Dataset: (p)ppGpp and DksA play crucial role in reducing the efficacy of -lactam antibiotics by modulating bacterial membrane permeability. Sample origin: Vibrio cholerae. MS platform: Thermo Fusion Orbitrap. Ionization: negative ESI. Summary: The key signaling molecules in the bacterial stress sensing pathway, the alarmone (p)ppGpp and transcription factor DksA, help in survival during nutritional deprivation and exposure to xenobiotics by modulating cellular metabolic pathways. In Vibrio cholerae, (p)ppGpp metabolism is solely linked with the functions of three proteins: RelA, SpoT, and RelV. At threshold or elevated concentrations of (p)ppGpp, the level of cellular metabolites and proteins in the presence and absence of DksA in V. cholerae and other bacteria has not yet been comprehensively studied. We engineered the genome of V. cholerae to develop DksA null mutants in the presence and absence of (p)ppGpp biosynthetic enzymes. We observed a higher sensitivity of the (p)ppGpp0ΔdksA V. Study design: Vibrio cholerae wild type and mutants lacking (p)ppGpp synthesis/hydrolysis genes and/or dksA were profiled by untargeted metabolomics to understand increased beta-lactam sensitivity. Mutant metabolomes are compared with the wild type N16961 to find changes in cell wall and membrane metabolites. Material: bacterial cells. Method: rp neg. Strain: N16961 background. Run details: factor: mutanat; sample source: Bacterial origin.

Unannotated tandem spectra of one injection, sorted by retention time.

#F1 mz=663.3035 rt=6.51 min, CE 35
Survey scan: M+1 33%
61.988 50%
92.967 29%
146.965 48%
148.044 35%
149.160 29%
334.057 29%
336.291 35%
336.316 27%
387.070 28%
567.206 29%
619.277 85%
631.010 33%
663.305 100%

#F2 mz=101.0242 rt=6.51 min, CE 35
52.010 83%
53.913 89%
53.919 100%
55.973 89%
55.974 81%
57.988 85%
60.890 82%
64.091 80%
67.997 82%
68.009 91%
68.066 94%
71.922 84%
85.111 88%
85.982 85%

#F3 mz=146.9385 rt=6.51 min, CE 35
61.988 100%

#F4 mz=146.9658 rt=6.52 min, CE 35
61.988 100%

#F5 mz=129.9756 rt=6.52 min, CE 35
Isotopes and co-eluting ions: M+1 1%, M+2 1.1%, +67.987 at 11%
61.988 100%

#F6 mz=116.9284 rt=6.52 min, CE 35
73.029 14%
97.988 4%
99.926 100%
116.928 61%

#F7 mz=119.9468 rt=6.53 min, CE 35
51.399 8%
51.458 7%
52.525 6%
52.898 6%
61.988 100%
65.117 6%
89.256 6%

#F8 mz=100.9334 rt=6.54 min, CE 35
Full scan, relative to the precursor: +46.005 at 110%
60.814 79%
67.128 83%
67.294 71%
81.771 80%
84.125 100%

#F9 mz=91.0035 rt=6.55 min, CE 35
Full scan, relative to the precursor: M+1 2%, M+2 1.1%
60.815 77%
71.478 91%
79.721 100%
80.009 86%

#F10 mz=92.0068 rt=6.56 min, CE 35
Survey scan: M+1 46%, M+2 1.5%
50.633 100%
55.640 75%
58.321 84%
66.945 99%
74.544 81%
77.677 98%
78.828 71%
88.696 78%

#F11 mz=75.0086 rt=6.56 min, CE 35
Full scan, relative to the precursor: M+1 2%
51.989 18%
52.354 18%
52.665 18%
60.048 16%
62.768 21%
71.552 18%
75.008 100%

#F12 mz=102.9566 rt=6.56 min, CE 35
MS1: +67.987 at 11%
52.139 98%
55.660 100%
69.194 90%
76.881 100%
87.238 95%

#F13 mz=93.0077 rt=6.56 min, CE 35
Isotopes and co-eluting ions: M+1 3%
79.327 100%

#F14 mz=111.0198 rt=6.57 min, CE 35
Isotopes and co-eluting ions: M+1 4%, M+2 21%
52.670 100%
57.158 89%
61.126 84%
63.429 78%
64.962 95%
67.259 80%
68.607 81%
70.575 79%
76.130 88%
77.362 79%
80.215 95%
91.080 79%

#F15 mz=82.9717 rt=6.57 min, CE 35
60.636 92%
61.501 88%
63.346 82%
65.619 96%
65.647 93%
76.746 90%
79.997 100%

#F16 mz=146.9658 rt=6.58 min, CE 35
61.988 100%

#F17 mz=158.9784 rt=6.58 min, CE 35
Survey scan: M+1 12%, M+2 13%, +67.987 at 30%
68.995 15%
86.994 12%
89.904 11%
102.989 100%
111.086 11%
130.983 86%
149.866 12%

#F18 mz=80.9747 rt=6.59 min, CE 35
52.372 90%
68.808 82%
70.839 90%
71.214 87%
75.393 100%

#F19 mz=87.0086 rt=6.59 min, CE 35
50.635 100%
78.683 100%

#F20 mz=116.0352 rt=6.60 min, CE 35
52.043 29%
92.021 26%
95.888 29%
99.925 100%

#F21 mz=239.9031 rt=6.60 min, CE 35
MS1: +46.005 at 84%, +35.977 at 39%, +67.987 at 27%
111.020 81%
114.989 95%
169.212 100%
232.902 85%

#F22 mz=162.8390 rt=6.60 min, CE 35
53.003 34%
61.988 62%
91.055 100%
118.992 35%
137.152 33%
160.806 31%
162.839 41%

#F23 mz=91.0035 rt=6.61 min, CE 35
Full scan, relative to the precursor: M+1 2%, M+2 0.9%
62.502 95%
86.350 100%
88.816 90%

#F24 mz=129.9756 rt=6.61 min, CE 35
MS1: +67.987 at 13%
61.988 100%

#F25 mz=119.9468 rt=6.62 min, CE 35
52.148 7%
53.779 7%
60.090 8%
61.988 100%
84.155 7%
92.164 8%

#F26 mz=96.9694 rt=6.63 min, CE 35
78.959 100%
79.957 48%
83.027 9%

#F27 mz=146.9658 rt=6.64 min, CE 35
61.988 100%

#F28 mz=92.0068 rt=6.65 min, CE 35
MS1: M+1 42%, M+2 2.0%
51.791 89%
53.335 91%
62.328 94%
65.454 100%
77.474 96%
84.734 97%

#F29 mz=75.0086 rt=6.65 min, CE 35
50.961 15%
69.679 16%
73.422 17%
75.008 100%

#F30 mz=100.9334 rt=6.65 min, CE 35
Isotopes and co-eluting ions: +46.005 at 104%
57.535 100%
60.204 94%
84.723 80%
93.383 87%
